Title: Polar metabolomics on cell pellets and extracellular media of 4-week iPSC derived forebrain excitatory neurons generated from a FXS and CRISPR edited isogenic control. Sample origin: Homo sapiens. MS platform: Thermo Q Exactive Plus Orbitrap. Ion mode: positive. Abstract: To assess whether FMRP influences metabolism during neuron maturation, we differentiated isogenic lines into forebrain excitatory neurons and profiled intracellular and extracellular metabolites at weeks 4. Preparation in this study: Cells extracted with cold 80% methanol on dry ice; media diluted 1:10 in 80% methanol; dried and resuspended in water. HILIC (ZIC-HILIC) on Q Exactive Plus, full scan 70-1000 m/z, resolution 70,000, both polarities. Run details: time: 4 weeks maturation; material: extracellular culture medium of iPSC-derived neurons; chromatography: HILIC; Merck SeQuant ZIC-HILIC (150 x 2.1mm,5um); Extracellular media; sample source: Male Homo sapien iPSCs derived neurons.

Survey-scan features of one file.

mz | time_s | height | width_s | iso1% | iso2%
186.222 | 689 | 3.2e4 | 26 | - | -
185.184 | 689 | 3.2e4 | 12 | - | -
302.196 | 690 | 5.6e4 | 200 | - | -
215.158 | 690 | 5.6e4 | 200 | - | -
200.128 | 690 | 4.8e4 | 150 | - | -
177.061 | 692 | 1.0e5 | 15 | - | -
177.087 | 692 | 5.7e4 | 19 | - | -
195.059 | 692 | 5.7e4 | 20 | - | -
311.269 | 692 | 5.0e4 | 67 | - | -
313.176 | 692 | 4.7e4 | 118 | - | -
185.165 | 692 | 3.8e4 | 32 | - | -
107.071 | 692 | 3.8e4 | 22 | - | -
217.054 | 693 | 6.6e4 | 16 | - | -
160.181 | 693 | 5.6e4 | 81 | - | -
157.170 | 693 | 5.0e4 | 80 | - | -
184.108 | 693 | 4.3e4 | 12 | - | -
297.243 | 693 | 4.1e4 | 48 | - | -
116.075 | 693 | 4.0e4 | 16 | - | -
225.196 | 693 | 3.7e4 | 25 | - | -
168.123 | 693 | 3.5e4 | 19 | - | -
117.091 | 693 | 3.5e4 | 33 | - | -
165.071 | 695 | 5.2e4 | 48 | - | -
226.180 | 695 | 4.4e4 | 87 | - | -
235.052 | 695 | 4.3e4 | 15 | - | -
196.093 | 695 | 4.1e4 | 12 | - | -
398.265 | 695 | 3.2e4 | 9 | - | -
121.102 | 695 | 3.0e4 | 10 | - | -
118.069 | 695 | 3.0e4 | 10 | - | -
201.124 | 695 | 2.9e4 | 10 | - | -
212.165 | 696 | 3.8e4 | 61 | - | -
228.171 | 696 | 3.7e4 | 20 | - | -
232.170 | 696 | 3.7e4 | 10 | - | -
123.081 | 696 | 3.2e4 | 7 | - | -
106.053 | 698 | 6.1e4 | 189 | - | -
201.160 | 698 | 5.3e4 | 183 | - | -
85.040 | 698 | 4.7e4 | 57 | - | -
200.238 | 698 | 4.6e4 | 60 | - | -
143.118 | 698 | 4.0e4 | 23 | - | -
180.138 | 698 | 3.9e4 | 9 | - | -
140.021 | 698 | 3.9e4 | 32 | - | -
389.345 | 698 | 3.8e4 | 19 | - | -
235.081 | 698 | 3.6e4 | 10 | - | -
129.139 | 699 | 1.2e5 | 142 | - | -
191.139 | 699 | 7.2e4 | 26 | - | -
203.956 | 699 | 4.7e4 | 87 | - | -
272.186 | 699 | 3.2e4 | 36 | - | -
286.958 | 700 | 4.6e4 | 16 | - | -
266.080 | 700 | 4.2e4 | 12 | - | -
176.092 | 700 | 4.0e4 | 31 | - | -
219.989 | 702 | 5.1e4 | 49 | - | -
170.081 | 702 | 4.7e4 | 48 | - | -
135.117 | 702 | 4.2e4 | 42 | - | -
212.128 | 702 | 4.0e4 | 42 | - | -
97.065 | 702 | 3.1e4 | 6 | - | -
133.101 | 703 | 4.7e4 | 49 | - | -
195.088 | 703 | 4.1e4 | 55 | - | -
222.149 | 703 | 3.4e4 | 15 | - | -
120.102 | 703 | 3.3e4 | 16 | - | -
328.296 | 703 | 3.2e4 | 16 | - | -
211.108 | 703 | 3.1e4 | 25 | - | -
373.322 | 703 | 3.1e4 | 35 | - | -
189.135 | 705 | 1.3e5 | 17 | - | -
149.096 | 705 | 4.5e4 | 87 | - | -
159.158 | 705 | 4.1e4 | 19 | - | -
239.932 | 705 | 3.9e4 | 35 | - | -
150.066 | 705 | 3.7e4 | 81 | - | -
258.243 | 705 | 3.6e4 | 19 | - | -
116.082 | 705 | 3.3e4 | 23 | - | -
221.017 | 705 | 3.3e4 | 17 | - | -
311.269 | 706 | 4.1e4 | 23 | - | -
167.107 | 706 | 3.6e4 | 22 | - | -
104.037 | 706 | 3.4e4 | 19 | - | -
141.077 | 706 | 3.1e4 | 12 | - | -
185.184 | 706 | 3.0e4 | 31 | - | -
168.069 | 708 | 8.3e4 | 10 | - | -
180.113 | 708 | 4.7e4 | 54 | - | -
174.149 | 708 | 4.3e4 | 31 | - | -
206.191 | 708 | 3.9e4 | 22 | - | -
173.092 | 708 | 3.7e4 | 23 | - | -
284.206 | 708 | 3.5e4 | 17 | - | -
112.059 | 708 | 3.2e4 | 15 | - | -
209.165 | 708 | 3.1e4 | 15 | - | -
224.165 | 708 | 3.0e4 | 13 | - | -
197.129 | 709 | 4.7e4 | 58 | - | -
177.113 | 709 | 4.4e4 | 49 | - | -
110.097 | 709 | 4.2e4 | 44 | - | -
182.024 | 709 | 4.1e4 | 80 | - | -
161.999 | 709 | 3.9e4 | 51 | - | -
281.164 | 709 | 3.9e4 | 20 | - | -
398.265 | 709 | 3.9e4 | 19 | - | -
144.077 | 709 | 3.8e4 | 22 | - | -
204.923 | 709 | 3.5e4 | 33 | - | -
171.077 | 709 | 2.9e4 | 10 | - | -
122.060 | 711 | 4.1e4 | 51 | - | -
144.048 | 711 | 3.7e4 | 10 | - | -
161.092 | 711 | 3.2e4 | 12 | - | -
95.061 | 712 | 4.4e5 | 97 | 8 | -
234.149 | 712 | 4.6e4 | 121 | - | -
161.129 | 712 | 4.3e4 | 25 | - | -
75.058 | 712 | 3.5e4 | 15 | - | -
280.984 | 714 | 5.5e4 | 19 | - | -
191.093 | 714 | 3.8e4 | 35 | - | -
133.086 | 714 | 3.6e4 | 41 | - | -
143.118 | 715 | 4.6e4 | 13 | - | -
373.322 | 715 | 3.2e4 | 10 | - | -
155.093 | 715 | 3.1e4 | 16 | - | -
96.958 | 716 | 3.9e4 | 20 | - | -
107.071 | 716 | 3.4e4 | 26 | - | -
196.170 | 716 | 3.2e4 | 16 | - | -
202.922 | 718 | 1.1e5 | 89 | - | -
239.932 | 718 | 4.4e4 | 29 | - | -
241.180 | 718 | 4.3e4 | 76 | - | -
223.169 | 718 | 4.2e4 | 35 | - | -
160.965 | 718 | 3.4e4 | 22 | - | -
78.956 | 719 | 5.4e4 | 97 | - | -
97.065 | 719 | 3.8e4 | 39 | - | -
140.959 | 719 | 3.5e4 | 20 | - | -
180.139 | 719 | 3.3e4 | 33 | - | -
200.165 | 719 | 3.2e4 | 28 | - | -
120.102 | 719 | 3.2e4 | 29 | - | -
284.961 | 719 | 3.2e4 | 9 | - | -
147.077 | 721 | 4.1e4 | 22 | - | -
232.170 | 721 | 4.0e4 | 39 | - | -
250.892 | 721 | 3.7e4 | 41 | - | -
123.117 | 722 | 4.0e4 | 10 | - | -
123.081 | 722 | 3.8e4 | 42 | - | -
192.138 | 722 | 3.7e4 | 33 | - | -
114.105 | 725 | 3.8e4 | 60 | - | -
206.191 | 725 | 3.6e4 | 39 | - | -
98.985 | 725 | 2.7e4 | 10 | - | -
128.090 | 725 | 2.7e4 | 10 | - | -
136.950 | 727 | 7.4e4 | 79 | - | -
162.929 | 727 | 5.7e4 | 86 | - | -
274.910 | 727 | 5.4e4 | 86 | - | -
244.903 | 727 | 4.4e4 | 79 | - | -
75.064 | 727 | 4.3e4 | 41 | - | -
162.113 | 727 | 3.6e4 | 10 | - | -
115.070 | 727 | 3.5e4 | 23 | - | -
192.102 | 727 | 3.4e4 | 17 | - | -
153.091 | 727 | 3.4e4 | 31 | - | -
172.146 | 727 | 3.3e4 | 28 | - | -
171.157 | 727 | 2.9e4 | 17 | - | -
268.893 | 728 | 4.4e4 | 17 | - | -
136.112 | 728 | 3.6e4 | 33 | - | -
117.091 | 728 | 3.3e4 | 12 | - | -
197.092 | 728 | 3.3e4 | 13 | - | -
123.007 | 728 | 2.7e4 | 17 | - | -
226.905 | 730 | 5.1e4 | 31 | - | -
313.176 | 730 | 4.0e4 | 15 | - | -
375.937 | 730 | 4.0e4 | 31 | - | -
297.960 | 730 | 3.9e4 | 45 | - | -
187.945 | 730 | 3.3e4 | 23 | - | -
141.077 | 730 | 3.2e4 | 16 | - | -
155.982 | 730 | 2.8e4 | 7 | - | -
226.937 | 731 | 1.1e5 | 54 | - | -
195.975 | 731 | 4.9e4 | 87 | - | -
214.253 | 731 | 3.5e4 | 16 | - | -
229.236 | 731 | 3.1e4 | 15 | - | -
144.928 | 732 | 3.1e5 | 92 | - | -
234.918 | 732 | 9.7e4 | 65 | - | -
186.912 | 732 | 8.9e4 | 87 | - | -
168.946 | 732 | 8.3e4 | 86 | - | -
145.934 | 732 | 5.5e4 | 100 | - | -
135.081 | 732 | 4.6e4 | 153 | - | -
212.033 | 732 | 4.1e4 | 45 | - | -
373.322 | 732 | 3.6e4 | 28 | - | -
104.037 | 732 | 3.1e4 | 31 | - | -
245.101 | 732 | 2.7e4 | 9 | - | -
186.944 | 734 | 2.2e5 | 86 | - | -
374.903 | 734 | 5.1e4 | 80 | - | -
292.908 | 734 | 4.9e4 | 36 | - | -
209.154 | 734 | 3.7e4 | 36 | - | -
124.004 | 735 | 4.6e4 | 25 | - | -
199.015 | 735 | 3.5e4 | 31 | - | -
188.942 | 735 | 2.8e4 | 13 | - | -
120.973 | 737 | 1.8e5 | 87 | - | -
202.918 | 737 | 6.0e4 | 84 | - | -
280.984 | 737 | 4.0e4 | 28 | - | -
135.117 | 738 | 3.6e4 | 10 | - | -
160.902 | 738 | 3.3e4 | 38 | - | -
107.086 | 738 | 3.0e4 | 20 | - | -
115.076 | 738 | 3.0e4 | 19 | - | -
181.031 | 741 | 7.0e4 | 87 | - | -
234.149 | 741 | 3.5e4 | 23 | - | -
209.190 | 744 | 3.0e4 | 10 | - | -
163.087 | 746 | 3.3e4 | 15 | - | -
315.039 | 749 | 6.1e4 | 33 | - | -
238.180 | 749 | 3.9e4 | 44 | - | -
104.107 | 750 | 2.7e5 | 38 | - | -
168.069 | 750 | 1.0e5 | 12 | - | -
130.081 | 750 | 8.1e4 | 7 | - | -
225.053 | 750 | 7.4e4 | 20 | - | -
214.099 | 750 | 6.3e4 | 38 | - | -
267.059 | 750 | 6.0e4 | 19 | - | -
363.047 | 750 | 5.5e4 | 23 | - | -
121.084 | 750 | 4.3e4 | 19 | - | -
309.227 | 750 | 3.7e4 | 10 | - | -
183.149 | 750 | 3.4e4 | 19 | - | -
210.109 | 751 | 2.3e5 | 22 | - | -
289.054 | 751 | 6.7e4 | 25 | - | -
